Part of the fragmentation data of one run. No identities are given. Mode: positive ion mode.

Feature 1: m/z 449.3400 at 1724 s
large [33-100%] | 389.0866 431.1941
medium [8-33%] | 141.1032 142.1244 239.1796 290.1371 291.1479 335.1554 361.2122 369.3834 391.0717 403.2995 405.1668 413.2601 432.2011
small [0-8%] | 133.0709 349.3486 387.2575

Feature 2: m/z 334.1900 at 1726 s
large [33-100%] | 104.9924 215.1284 334.1876
medium [8-33%] | 241.2716
small [0-8%] | 91.0542 99.0441 100.9096 119.0856 132.9548 215.1663 243.9018 316.1458 316.1847 316.2255

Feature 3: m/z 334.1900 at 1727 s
large [33-100%] | 104.9589 215.1646 316.2351 317.1663
medium [8-33%] | 99.1272 113.1199 115.1501 157.1151 222.1857 249.1851 258.2299 274.1510 276.1429 278.2273 299.2045
small [0-8%] | 171.1633 187.1964 290.2199

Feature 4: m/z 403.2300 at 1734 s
large [33-100%] | 283.2640
medium [8-33%] | 284.2674
small [0-8%] | 384.2288 385.2335

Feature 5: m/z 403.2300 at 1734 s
large [33-100%] | 283.2603
medium [8-33%] | 284.2866 329.1379 385.2845
small [0-8%] | 273.0627 343.0606 361.2143 384.3848 386.2258

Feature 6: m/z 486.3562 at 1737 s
large [33-100%] | 120.1493 171.0072 187.1323 255.2335 283.2636 343.1278 374.0620 481.5363

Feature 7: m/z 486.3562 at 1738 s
large [33-100%] | 399.2840 468.1868 469.2717
medium [8-33%] | 283.3435 401.1689 426.2963 428.1898 451.2408 477.6971
small [0-8%] | 360.3053 396.2897 398.4062 410.2557 423.2773 427.3350 442.3187 444.1106 450.2650

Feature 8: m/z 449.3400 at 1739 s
large [33-100%] | 335.1830 389.1589 431.3061
medium [8-33%] | 141.1479 239.1375 290.1571 291.0903 347.2647 361.2306 369.3334 390.1641 391.2221 403.3759 405.1953 413.2969 430.4248 432.3048
small [0-8%] | 440.6923

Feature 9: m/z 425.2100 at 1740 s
large [33-100%] | 365.1317 407.2520
medium [8-33%] | 281.1357 295.1219 367.1055 406.3208 408.2173
small [0-8%] | 123.0800 181.1849 239.1025 267.0723 293.1258 309.3087 337.2524 343.1852 351.1265 379.2124 389.3370

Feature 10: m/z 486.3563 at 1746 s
large [33-100%] | 93.8734 99.0437 106.0499 107.9682 109.1027 123.0422 123.1167 133.0861 257.1073 265.1400 283.2656 299.0608 311.2940 329.1717

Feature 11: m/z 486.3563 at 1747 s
large [33-100%] | 399.2724 468.3723 469.3087
medium [8-33%] | 401.2409 426.3015 428.2724 467.3405 477.4487
small [0-8%] | 283.2615 356.2101 396.3011 398.3120 423.2612 427.2519 442.2291 450.3543 451.3136 459.4294

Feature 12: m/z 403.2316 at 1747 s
large [33-100%] | 283.2639
medium [8-33%] | 284.2673
small [0-8%] | 384.2290

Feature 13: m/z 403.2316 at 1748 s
large [33-100%] | 283.2683
medium [8-33%] | 284.2341 329.1086 385.2766
small [0-8%] | 343.1862 361.2710 384.2613 386.2266

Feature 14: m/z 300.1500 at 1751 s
large [33-100%] | 199.0156 200.0406 282.0545 283.1254
medium [8-33%] | 211.2381 225.1790 240.1880 241.1335 241.9923 254.1310 258.1509 264.2431
small [0-8%] | 239.1966 244.1130 259.0818 268.2073 272.1473 273.2050

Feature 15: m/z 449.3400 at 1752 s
large [33-100%] | 335.1120 391.1894 431.2962
medium [8-33%] | 141.1837 239.1815 289.1202 290.1533 291.1736 361.2640 363.6607 369.3705 389.0449 403.3527 405.3389 413.2455 414.2943 430.3883 432.2162

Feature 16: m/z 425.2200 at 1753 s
large [33-100%] | 365.1965 407.2766
medium [8-33%] | 295.1215 337.2182 367.1926 389.2650 406.4559 408.2945
small [0-8%] | 123.0362 237.1925 267.1508 281.0937 309.0570 311.1132 343.1347 351.2251 379.2884 383.2703

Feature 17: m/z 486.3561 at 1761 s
large [33-100%] | 157.1236 184.7864 187.1324 196.8370 209.0525 219.1520 255.2319 265.1409 283.2621 311.2962 312.9337 318.3887 343.1283 348.9603 367.3549 417.3698 438.5200 440.2877

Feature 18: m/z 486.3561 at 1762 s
large [33-100%] | 399.2561 468.3903 469.2678
medium [8-33%] | 401.2450 426.1937 428.2508 451.2361
small [0-8%] | 255.2242 356.3556 397.1562 398.1759 412.1761 423.1612 425.2802 441.4678 442.2572 450.2477 467.4886

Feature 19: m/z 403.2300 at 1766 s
large [33-100%] | 283.2638
medium [8-33%] | 284.2672
small [0-8%] | 384.2289

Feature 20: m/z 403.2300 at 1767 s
large [33-100%] | 283.3028
medium [8-33%] | 284.3032 329.1059 385.2773
small [0-8%] | 343.2002 361.2409 384.3754

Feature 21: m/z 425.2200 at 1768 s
large [33-100%] | 365.1957 407.2596
medium [8-33%] | 295.1163 367.2210 383.2137 406.2683 408.3743
small [0-8%] | 239.2443 267.1286 281.2623 293.1611 323.2284 325.2823 337.2812 343.0898 379.2479 381.1733 389.3123

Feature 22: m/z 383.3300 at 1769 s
large [33-100%] | 365.2630
medium [8-33%] | 123.0545 239.2058 253.1593 295.2010 301.3259 323.2592 325.1248 327.1221 337.3504
small [0-8%] | 157.1860 183.1011 225.1701 247.2824 251.2254 267.2074 324.3605 347.3034

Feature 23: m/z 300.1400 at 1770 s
large [33-100%] | 199.1212 200.1015 282.2091 283.1271
medium [8-33%] | 211.2263 237.1573 240.1390 242.0978 243.1152 264.2184 265.2149
small [0-8%] | 153.0963 167.9997 226.2005 244.2299 254.2296 256.2833 272.0157

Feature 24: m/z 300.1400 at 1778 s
large [33-100%] | 199.0343 200.0932 282.1964 283.1030
medium [8-33%] | 226.1792 239.2773 240.2079 241.1773 242.1046 254.1422 258.0837 272.1089 273.2849
small [0-8%] | 169.1245 212.1416 225.2298 237.1351 258.9425

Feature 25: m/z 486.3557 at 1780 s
large [33-100%] | 119.1090 255.2308 265.1448 283.2642 311.2945
medium [8-33%] | 92.9817 122.8528 140.0380 149.1367 223.8635 224.0277 370.3425

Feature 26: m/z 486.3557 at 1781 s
large [33-100%] | 399.3069 468.4149 469.3447
medium [8-33%] | 401.1241 426.2726 428.3108 451.3322 467.7257
small [0-8%] | 283.3282 311.2683 355.3448 398.3334 427.2386 440.4449 442.2912 450.1833 458.5031 477.5648

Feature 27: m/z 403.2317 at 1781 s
large [33-100%] | 283.2638
medium [8-33%] | 284.2672
small [0-8%] | 384.2289

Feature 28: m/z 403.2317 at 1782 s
large [33-100%] | 283.2888
medium [8-33%] | 284.2627 329.1800 385.2795
small [0-8%] | 361.1855 384.3728

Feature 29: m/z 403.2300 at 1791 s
large [33-100%] | 283.2640
medium [8-33%] | 284.2674
small [0-8%] | 384.2294

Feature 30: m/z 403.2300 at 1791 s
large [33-100%] | 283.2589
medium [8-33%] | 284.2608 329.1190 385.2755
small [0-8%] | 361.2184 384.2564 386.2853

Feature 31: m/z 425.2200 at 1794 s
large [33-100%] | 365.1632 407.2585
medium [8-33%] | 295.1166 367.1364 406.3537 408.3147
small [0-8%] | 123.0808 251.1816 267.1182 281.1967 309.2435 311.2367 323.2343 337.2267 343.1643 365.9511 369.1887 379.2833

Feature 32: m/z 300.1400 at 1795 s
large [33-100%] | 199.1223 240.1971 282.2320 283.1815
medium [8-33%] | 200.1382 211.1858 212.1292 238.9543 242.1808 254.2196 258.1662 265.1846
small [0-8%] | 124.1468 236.0376 237.1841 241.1607 259.1232 264.2540

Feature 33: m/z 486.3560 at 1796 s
large [33-100%] | 95.0955 106.0501 107.8504 121.1576 133.0227 154.0317 171.1866 172.1378 206.2340 247.2102 283.2638 325.7147 326.7435 343.7935 432.7834 440.1651

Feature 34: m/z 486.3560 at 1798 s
large [33-100%] | 399.2829 468.2351 469.3147
medium [8-33%] | 398.2363 401.2666 426.3235 428.2745 451.3774
small [0-8%] | 337.3245 367.3315 396.4178 423.2308 425.5207 427.2733 441.4464 442.4353 450.0884 477.4639

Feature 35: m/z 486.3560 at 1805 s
large [33-100%] | 106.0507 136.9704 222.8727 255.2318 262.2379 283.2637 311.2929 345.1656 406.8393

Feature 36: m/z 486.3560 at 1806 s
large [33-100%] | 399.2706 468.2707 469.2597
medium [8-33%] | 401.1996 426.3362 428.1799 450.3630
small [0-8%] | 256.1136 283.2673 311.3639 337.3011 343.2384 356.4352 398.1896 427.3481 442.3786 444.2179 451.3087

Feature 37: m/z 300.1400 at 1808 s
large [33-100%] | 199.0661 200.1187 282.2369 283.1733
medium [8-33%] | 240.2846 242.0418 258.2993 265.2265
small [0-8%] | 226.2185 237.2412 243.1823 254.2650 256.2068 257.2997 259.1128 264.2054 272.1347 281.2960

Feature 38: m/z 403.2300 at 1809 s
large [33-100%] | 283.2555
medium [8-33%] | 284.2710 329.1649 385.3305
small [0-8%] | 343.1509 361.2301 384.3106 386.1746

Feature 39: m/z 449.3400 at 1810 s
large [33-100%] | 335.1775 389.0904 431.3456 432.2307
medium [8-33%] | 239.1899 290.2198 291.2606 309.3011 319.2109 361.1479 369.2939 390.1700 391.2296 403.2710 405.2365 407.3319 413.2602 430.4789

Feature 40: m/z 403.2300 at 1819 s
large [33-100%] | 283.2858
medium [8-33%] | 284.2372 329.1009 385.2305
small [0-8%] | 273.0442 343.1772 361.3078 384.3030 386.1637

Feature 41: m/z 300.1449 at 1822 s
large [33-100%] | 199.0797 200.0734 282.1906 283.1222
medium [8-33%] | 240.0894 241.0949 254.2513 257.8963 281.1552
small [0-8%] | 212.1130 237.1515 244.1925 256.2506 258.8955 264.1616 265.2627 271.2804 272.2221

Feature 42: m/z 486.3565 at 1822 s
large [33-100%] | 255.2341 265.1416 283.2650 311.2976 329.1760 342.0894 398.1899 461.4178
medium [8-33%] | 228.1736

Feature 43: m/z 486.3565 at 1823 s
large [33-100%] | 399.2888 468.3153 469.2495
medium [8-33%] | 398.4322 401.1417 426.1127 428.1740 451.2846 467.3838
small [0-8%] | 255.2273 397.3763 427.1666 441.3953 442.2956 443.3707 450.4875 459.4658 477.5243

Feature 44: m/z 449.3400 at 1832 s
large [33-100%] | 431.2481 449.3446
medium [8-33%] | 141.1281 239.1664 290.1071 291.1564 319.2380 335.2027 361.2796 389.1729 391.1688 403.3751 405.2216 407.3450 413.3508 432.2698
small [0-8%] | 349.0292 369.2672

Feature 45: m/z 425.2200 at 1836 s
large [33-100%] | 365.1779 407.3044
medium [8-33%] | 295.1975 337.1952 367.2081 381.2055 406.3889 408.3784
small [0-8%] | 123.0954 239.1774 281.1774 311.1892 343.2232 351.0587 369.2084 379.2999 383.2809 389.3602

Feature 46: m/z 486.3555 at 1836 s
large [33-100%] | 123.0411 141.9107 141.9738 226.0486 281.1346 283.2651 329.1738 359.2444 367.3580

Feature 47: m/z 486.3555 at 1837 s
large [33-100%] | 399.2049 468.3105 469.2468
medium [8-33%] | 398.3609 401.1797 426.2738 428.2495 450.1729 451.1609 467.5649
small [0-8%] | 283.2202 354.2330 409.2923 423.3310 427.3034 440.2919 441.3982 477.2604

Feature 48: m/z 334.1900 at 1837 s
large [33-100%] | 104.9925 215.1287 334.1896
small [0-8%] | 91.0540 107.9670 115.0038 119.0868 157.9636 217.0078 231.9419 240.2697 241.2727 249.9518 307.6777 316.1535 316.1866 316.2726

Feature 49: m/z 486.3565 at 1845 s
large [33-100%] | 104.9907 209.2212 255.2333 283.2638 292.9907 317.8072 348.2844 430.8093

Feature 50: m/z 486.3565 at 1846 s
large [33-100%] | 399.2280 468.3333 469.3343
medium [8-33%] | 401.1043 426.1561 428.1677 450.2050 451.2907 467.4478
small [0-8%] | 282.2502 343.2320 367.4267 398.3096 400.4582 427.0963 442.3401 445.1924 477.3582

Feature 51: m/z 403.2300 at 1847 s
large [33-100%] | 283.2640
medium [8-33%] | 284.2674
small [0-8%] | 384.2296

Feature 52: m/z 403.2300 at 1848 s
large [33-100%] | 283.2931
medium [8-33%] | 284.2709 329.1647 385.3013
small [0-8%] | 343.1671 345.2055 361.2764 384.3074 386.2280

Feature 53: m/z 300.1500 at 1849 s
large [33-100%] | 199.0376 200.1440 282.1445 283.2498
medium [8-33%] | 240.1711 241.2251 254.1961 258.2071 264.1723
small [0-8%] | 196.2185 211.2289 225.2616 226.2801 242.1639 244.2753 257.1761 259.0265 265.2069

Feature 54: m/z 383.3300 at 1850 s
large [33-100%] | 323.1805 365.2918
medium [8-33%] | 123.1145 137.1132 157.1859 163.1921 239.2566 253.1279 271.2226 281.1924 295.2447 301.2361 309.1278 325.2576 327.1020 337.2865 347.3116 366.2469

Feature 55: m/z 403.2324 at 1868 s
large [33-100%] | 283.3217
medium [8-33%] | 284.2958 329.1350 385.3050
small [0-8%] | 343.0724 361.1718 384.3756 386.2303

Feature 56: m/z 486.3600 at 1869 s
large [33-100%] | 104.9920 110.9872 127.1228 129.9437 197.0202 249.9797 283.2640 327.7117 401.2666 401.8663 408.4824 437.6600 480.8528

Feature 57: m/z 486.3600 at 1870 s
large [33-100%] | 399.2815 468.3521 469.2832
medium [8-33%] | 401.0522 426.1919 428.2359 450.1764 451.2751 467.5497
small [0-8%] | 337.3061 354.2560 398.3831 410.2405 425.4300 427.3141 441.2847 442.2188 477.5393

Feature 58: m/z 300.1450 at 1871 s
large [33-100%] | 199.0789 200.0903 282.2062 283.1784
medium [8-33%] | 240.1755 254.1491 264.0269 281.3456
small [0-8%] | 212.2467 226.1845 243.2449 255.1621 257.3093 258.2197 259.2049 265.1549 272.2777 273.2654

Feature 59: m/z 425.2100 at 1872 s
large [33-100%] | 365.1779 407.3253
medium [8-33%] | 295.0979 337.1720 367.2182 406.3978 408.3727
small [0-8%] | 123.0465 237.1790 251.1187 252.9736 267.2111 281.1177 293.2643 369.2112 379.3537 383.2097 389.2362

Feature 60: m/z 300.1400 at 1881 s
large [33-100%] | 199.0893 282.1281 283.2463
medium [8-33%] | 200.1671 212.1886 240.0989 241.1191 242.1155 264.0421 281.1655
small [0-8%] | 168.1775 169.1938 237.2187 243.2477 253.7166 258.1670 265.0422 272.2100

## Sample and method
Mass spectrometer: LTQ Velos ETD
Study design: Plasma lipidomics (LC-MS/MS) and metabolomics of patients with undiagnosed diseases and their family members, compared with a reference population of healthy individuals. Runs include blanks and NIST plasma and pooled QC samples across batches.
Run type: blank
Method: LC-MS/MS lipidomics, positive mode
Data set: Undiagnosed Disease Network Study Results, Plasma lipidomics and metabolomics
